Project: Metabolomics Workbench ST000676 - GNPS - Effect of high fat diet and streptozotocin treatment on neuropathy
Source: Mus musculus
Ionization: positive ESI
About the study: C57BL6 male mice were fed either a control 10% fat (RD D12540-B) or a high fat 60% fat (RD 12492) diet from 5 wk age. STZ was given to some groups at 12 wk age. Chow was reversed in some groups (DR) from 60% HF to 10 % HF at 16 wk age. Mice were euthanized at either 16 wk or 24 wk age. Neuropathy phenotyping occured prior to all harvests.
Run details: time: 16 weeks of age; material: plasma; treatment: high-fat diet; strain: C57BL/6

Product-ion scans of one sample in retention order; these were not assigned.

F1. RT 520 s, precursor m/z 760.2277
760.2223 10000
659.6125 112
619.6013 423
505.1128 436
505.0909 122
503.1073 219
431.0917 428
430.0960 201
429.0854 184
417.0341 163
415.0347 161
357.0771 195
356.0645 107
355.0721 181
343.0097 115
342.0177 113
341.0206 190
283.0471 287
282.0525 276
281.0473 449
221.0810 144
185.0769 173
184.0718 2498

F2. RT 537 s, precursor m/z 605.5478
605.5480 10000
587.5792 64
349.2566 59
335.1757 311
297.1302 109
279.1136 347
271.2023 185
223.0491 71
215.1471 120

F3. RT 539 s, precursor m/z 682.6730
682.6646 10000
673.6255 373
665.6237 98
665.4610 4172
664.7416 131
664.6638 3564
647.6021 140
646.6481 344
609.3987 885
608.3919 219
577.5214 363
553.3342 293
552.3288 201
521.4595 256
497.2825 160
497.2567 151
496.2628 130
465.4152 91
441.2193 107
440.1982 93
413.2721 86
409.3229 210
385.3442 2344
383.3190 538
382.4031 145
369.3458 130
367.3310 349
328.3218 201
318.2998 211
300.2921 235
282.2869 128
282.2735 103
265.2617 107
264.2690 196
215.1800 93

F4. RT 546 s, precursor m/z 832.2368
832.2386 10000
815.6918 65
815.2144 87
773.5100 378
772.6074 59
649.5190 311
577.1304 118
503.1130 235
429.0851 254
415.0365 166
355.0704 1505
341.0223 164
295.1051 73
281.0513 447
267.0004 72
221.0836 285
207.0300 55
184.0738 106

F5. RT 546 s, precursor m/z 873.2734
873.2689 10000
856.7269 93
832.5150 91
815.6622 136
813.4942 186
813.4125 102
813.0414 99
812.8726 99
811.1196 113
786.6024 4441
268.9768 164
184.0726 391
59.0630 423

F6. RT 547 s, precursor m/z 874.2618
874.2711 10000
823.4721 219
814.5823 174
787.6716 186
787.6053 3384
786.6387 181
786.6021 571
268.9733 170
184.0730 2773
59.0628 381

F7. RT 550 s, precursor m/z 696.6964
679.5837 342
679.5455 271
678.6768 5769
661.5786 311
660.6651 674
581.5416 10000
579.5348 978
440.4061 308
412.3751 386
370.3566 1114
369.3526 7033
328.3193 233
325.3090 429
311.2218 828
310.3108 263
300.2864 214
297.2786 386
293.2103 577
161.1330 219

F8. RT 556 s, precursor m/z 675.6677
675.6664 1129
658.6407 469
640.6286 10000
360.3524 2761

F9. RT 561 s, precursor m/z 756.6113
756.6064 10000
696.5861 2891
416.3083 116
397.2921 157
355.2526 74
337.2407 1383

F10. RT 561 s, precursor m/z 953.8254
675.6648 4512
658.6391 499
640.6277 10000
360.3513 498
279.1587 3672
205.0859 683
149.0223 381

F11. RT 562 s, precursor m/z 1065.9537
1065.9407 1815
1048.8635 1322
675.6664 2671
658.6444 367
641.6060 236
641.5877 294
640.6271 5229
408.3126 300
391.2817 10000
279.1599 434
261.1475 272
149.0226 597

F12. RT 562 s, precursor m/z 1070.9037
1070.8945 10000
680.6211 7324
663.4505 228
414.2691 185
413.2662 6494

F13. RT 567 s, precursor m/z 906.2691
906.2615 10000
889.6966 81
889.2320 99
503.1104 126
429.0885 1309
415.0366 83
355.0700 836
341.0179 277
295.1024 99
281.0509 250
221.0844 217
207.0305 52

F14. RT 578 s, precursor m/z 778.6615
778.6561 10000
761.6296 2080
760.7498 304
760.6489 291
743.6201 9033
731.5781 328
725.6363 250
725.6052 660
491.3430 530
489.3184 352
473.3294 2188
461.2909 547
237.0451 471
221.0475 1350
209.0112 207

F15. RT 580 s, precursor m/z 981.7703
981.7654 10000
978.6266 52
965.2485 254
964.2556 65
923.6890 139
921.6865 129
921.5306 77
505.1028 551
504.1077 461
503.1057 515
431.0888 464
430.3787 55
430.0898 448
429.3653 87
429.0854 666
417.0358 61
416.0349 93
415.0331 84
371.1214 56
357.0667 264
356.0666 260
355.0717 501
343.0152 111
342.0168 106
341.0188 292
296.1053 51
295.1047 97
283.0472 134
282.0522 227
281.0517 617
223.0784 67
222.0832 98
221.0842 316
207.0309 100
147.0652 77
59.0629 263

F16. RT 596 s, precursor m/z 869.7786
866.9661 557
852.7154 8731
834.7020 1133
624.5013 362
602.5197 671
601.5155 284
600.5037 585
599.5003 276
598.4875 2304
597.4831 1092
596.4741 6373
595.4714 2882
578.5228 229
576.5048 10000
575.5020 5316
574.4899 4600
573.4866 2491
572.4750 4887
571.4706 2771
570.4586 672
569.4528 358
548.4744 1466
547.4696 914
338.2759 443
337.2731 687
314.2780 361
313.2743 716
263.2350 252
261.2199 362
260.2083 392
259.2053 872
243.2085 215
242.1965 218
241.1926 607
175.1471 257
161.1320 300

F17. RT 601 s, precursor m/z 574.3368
574.3408 333
296.1857 431
279.1589 10000
205.0851 4607
149.0223 6152

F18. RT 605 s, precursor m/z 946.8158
943.7567 757
929.7609 10000
911.7520 688
675.5383 678
673.5130 381
651.5363 3089
649.5197 8978
647.4983 1548
627.5250 1252
626.5248 846
625.5164 5678
624.5085 2893
623.5046 2103
601.5120 2101
600.5067 1774
599.5038 6712
597.4892 1622
573.4891 1243
339.2908 404
337.2747 846
313.2562 884
287.2360 345
203.1795 331

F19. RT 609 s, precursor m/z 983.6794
983.6926 10000
925.7253 4255
901.7241 4026
638.5251 109

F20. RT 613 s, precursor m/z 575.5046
575.5025 10000
573.6773 86
280.1630 1193
279.1592 1139
263.2378 97
239.2393 58
206.0888 400
205.0848 643
150.0252 314
149.0232 1072
95.0854 51

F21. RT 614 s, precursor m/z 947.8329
944.7626 570
930.7640 4915
912.7516 345
674.5236 237
652.5379 234
650.5238 1104
649.5197 553
648.5062 2569
647.5040 1181
628.5369 751
627.5373 419
626.5226 10000
625.5197 5784
624.5074 1322
623.5034 622
602.5229 4019
601.5214 2616
600.5056 665
599.5064 422
361.2732 262
340.2931 991
339.2903 1719
337.2737 265
311.2402 228
288.2399 346
287.2366 723
270.2303 297
269.2254 737
204.1829 200
203.1788 568

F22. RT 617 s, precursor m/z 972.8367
969.6945 460
955.7753 4866
937.7700 356
904.7456 334
699.5372 854
675.5347 484
673.5195 2410
653.5515 357
651.5364 8212
649.5204 3135
647.5035 712
627.5363 6019
625.5201 10000
623.5002 974
599.4950 311
387.2898 268
339.2899 2069
337.2729 337
313.2523 788
311.2369 367
295.2427 342
287.2367 478
271.2427 250
269.2276 453
203.1790 455

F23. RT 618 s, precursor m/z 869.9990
853.7509 3692
853.6932 6647
811.6517 3601
811.6396 2160
811.5954 2160
783.5511 5660
782.5767 10000
782.5513 2729
603.5350 1863
599.4963 1857
597.5238 1853
597.5005 1853
597.4785 3707
577.5266 1215
575.5052 4246
574.5051 3030
573.4910 5751
573.4670 3027
571.5006 2417
571.4561 1812
266.2710 1444
233.1906 386
184.0797 2058
161.1360 963

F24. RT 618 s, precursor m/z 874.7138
871.9902 684
857.7544 9262
856.7475 296
839.7422 1348
603.5267 1531
602.5251 1159
601.5118 9178
600.5095 8049
599.5057 2565
579.5274 3590
578.5246 3424
577.5118 10000
576.5084 9636
575.5013 6405
574.4934 3147
573.4897 1036
339.2863 243
314.2785 314
313.2756 328
264.2414 341
263.2369 520
262.2265 392
261.2218 465

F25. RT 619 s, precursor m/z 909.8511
906.8519 290
903.7463 838
891.8343 10000
851.6827 238
623.5060 248
605.6086 2306
604.6014 976
587.6030 1241
586.5964 501
564.5160 243
563.5149 296
265.2723 504
264.2701 893

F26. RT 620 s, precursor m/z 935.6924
918.7662 2072
917.8506 7542
900.7501 369
877.7240 10000
858.7043 843
828.6434 245
650.5261 247
648.5180 516
648.4901 259
647.5081 293
638.5108 399
637.5214 210
631.6231 2371
630.6205 919
626.5337 223
614.5236 823
613.6132 528
613.5933 252
613.5128 372
612.6223 384
590.5231 3400
589.5177 2041
588.4976 226
311.2373 238
264.2656 479

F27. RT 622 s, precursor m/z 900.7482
897.9189 646
883.7675 10000
882.7645 256
865.7558 1425
629.5435 299
628.5374 256
627.5276 3006
626.5215 2196
625.5195 546
613.8930 492
612.8863 1068
611.8802 204
605.5410 4476
604.5386 4069
603.5266 8373
602.5224 6468
601.5122 8369
600.5068 6048
599.5010 2991
598.4911 1144
597.8640 1086
597.4898 336
596.8571 2045
595.8505 370
579.5260 1372
578.5228 1553
577.5112 2860
576.5076 2520
575.5002 1368
340.2927 398
339.2885 421
337.2736 206
263.2341 291
262.2245 304
261.2210 365

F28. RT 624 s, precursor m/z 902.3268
902.3261 10000
885.7726 413
884.7749 268
629.5342 154
628.5311 321
627.5228 221
626.5182 110
614.8984 195
613.8903 2484
612.8867 153
605.5397 116
604.5289 138
603.5264 199
602.5154 300
601.5159 248
600.5071 124
598.8671 407
597.8644 4441
596.8555 335
581.5306 281
580.5277 841
579.5247 890
578.5217 515
577.5168 218

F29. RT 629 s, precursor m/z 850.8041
848.0685 245
833.7543 285
815.6634 274
799.6262 247
605.5403 276
579.5267 1156
578.5197 1181
577.5112 10000
576.5063 7430
575.5045 2111
553.5096 3954
552.5068 3873
551.4999 2187
550.4891 1032
549.4841 528
548.4819 207

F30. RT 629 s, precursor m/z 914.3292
914.3279 10000
911.4119 255
614.8955 210
613.8924 1497
612.8858 3083
611.8793 4719
610.8737 5586
609.8669 5117
608.8608 732

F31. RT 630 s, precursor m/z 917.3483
917.3476 10000
914.4254 452
614.8990 2152
613.8923 7329
612.8862 9487
611.8816 2852
610.9186 418

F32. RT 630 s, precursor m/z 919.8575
919.8603 624
616.9015 434
615.8998 5959
614.8965 10000
613.8933 5552
612.8857 435

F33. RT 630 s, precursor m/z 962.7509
955.7794 368
945.7960 941
944.8632 352
927.7974 608
880.7451 10000
879.7635 593
665.5442 545
663.5322 319
647.5045 524
641.5494 473
617.5485 5348
615.5349 504
614.9000 432
613.8865 354

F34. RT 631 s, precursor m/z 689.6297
672.5876 423
370.3556 10000
369.3517 7349
368.3390 675
367.3374 430
161.1311 251
147.1158 207

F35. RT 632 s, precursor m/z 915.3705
912.4053 247
614.8895 455
613.8926 2962
612.8863 6963
611.8806 10000
610.8741 9810
609.8679 1268

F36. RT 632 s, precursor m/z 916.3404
916.3414 10000
913.4160 112
614.8943 389
613.8924 2676
612.8868 5410
611.8798 5547
610.8747 806

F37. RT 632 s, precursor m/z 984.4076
984.4051 10000
506.1135 66
102.1273 2169
89.1154 72
88.1126 900

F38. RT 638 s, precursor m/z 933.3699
933.3744 10000
931.7828 331
930.7842 187
629.9224 1494
628.9139 2661
627.9149 189
613.8901 573
612.8887 1023
74.0968 211

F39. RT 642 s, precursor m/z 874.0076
871.0039 329
857.7479 1341
856.7506 6118
855.7447 543
830.5961 356
786.5959 4338
603.5425 273
602.5449 273
602.5209 1427
601.5178 6022
600.5362 1197
600.5039 4487
600.4705 303
599.5101 3742
578.5330 1443
578.5040 803
577.5232 4236
577.4908 862
576.5087 9873
576.4744 297
575.5004 10000
574.5411 267
574.5057 1068
574.4907 297
574.4659 356
573.5208 267
573.4827 267
552.5045 349
313.2725 394
263.2332 422
261.2195 520
184.0730 663

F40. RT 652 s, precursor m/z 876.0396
858.7530 2184
857.7568 501
857.6993 601
840.7602 409
604.5507 347
604.5367 636
603.5322 2661
602.5214 10000
601.5162 4112
579.5264 483
578.5222 7980
577.5178 7935
576.5056 9510
575.5058 6065
